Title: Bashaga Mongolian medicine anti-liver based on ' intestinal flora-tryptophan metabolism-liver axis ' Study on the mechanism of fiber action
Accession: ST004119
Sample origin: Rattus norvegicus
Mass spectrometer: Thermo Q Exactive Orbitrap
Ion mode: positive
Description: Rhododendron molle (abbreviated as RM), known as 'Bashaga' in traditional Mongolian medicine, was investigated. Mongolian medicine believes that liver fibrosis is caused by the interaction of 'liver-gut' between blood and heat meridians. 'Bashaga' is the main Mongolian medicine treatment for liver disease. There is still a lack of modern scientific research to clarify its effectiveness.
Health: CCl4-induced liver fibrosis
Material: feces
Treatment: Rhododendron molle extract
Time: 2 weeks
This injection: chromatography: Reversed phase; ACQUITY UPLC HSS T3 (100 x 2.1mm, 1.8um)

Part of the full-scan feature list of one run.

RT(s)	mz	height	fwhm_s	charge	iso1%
629	133.5301	5.8e5	41	-	-
629	145.9806	5.3e5	45	-	-
629	108.5180	4.8e5	45	-	-
629	522.4881	3.9e5	19	-	-
629	133.0331	3.6e5	36	-	-
629	100.9571	3.6e5	47	-	-
629	113.5187	3.3e5	21	-	-
629	100.0116	3.1e5	21	-	-
629	203.9711	3.0e5	28	-	-
629	483.3448	2.2e5	17	-	-
631	451.3179	1.9e6	9	-	-
631	112.5200	1.8e6	28	-	-
631	465.3339	1.6e6	9	-	-
631	111.5194	1.4e6	45	-	-
631	787.4735	1.0e6	21	2	52
631	760.5043	8.7e5	36	-	-
631	762.9816	8.5e5	24	-	-
631	716.4775	7.6e5	30	2	68
631	854.0131	7.4e5	23	-	-
631	130.1541	7.0e5	62	-	-
631	142.9837	5.3e5	51	-	-
631	552.4986	5.2e5	9	-	-
631	165.9909	5.0e5	43	-	-
631	178.9908	4.0e5	51	-	-
631	142.9912	3.8e5	45	-	-
631	188.9787	3.4e5	26	-	-
631	149.0961	3.1e5	13	-	-
631	721.4336	3.0e5	19	-	-
631	413.3773	2.7e5	19	-	-
631	198.0173	2.7e5	32	-	-
631	184.0838	2.4e5	17	-	-
633	336.2895	1.9e6	9	-	-
633	329.2473	1.6e6	9	-	-
633	407.3303	1.5e6	9	-	-
633	784.9951	1.0e6	28	2	77
633	294.2791	1.0e6	15	-	-
633	807.5105	1.0e6	26	2	53
633	425.3414	9.8e5	11	-	-
633	121.0235	7.4e5	43	-	-
633	377.3416	5.8e5	13	-	-
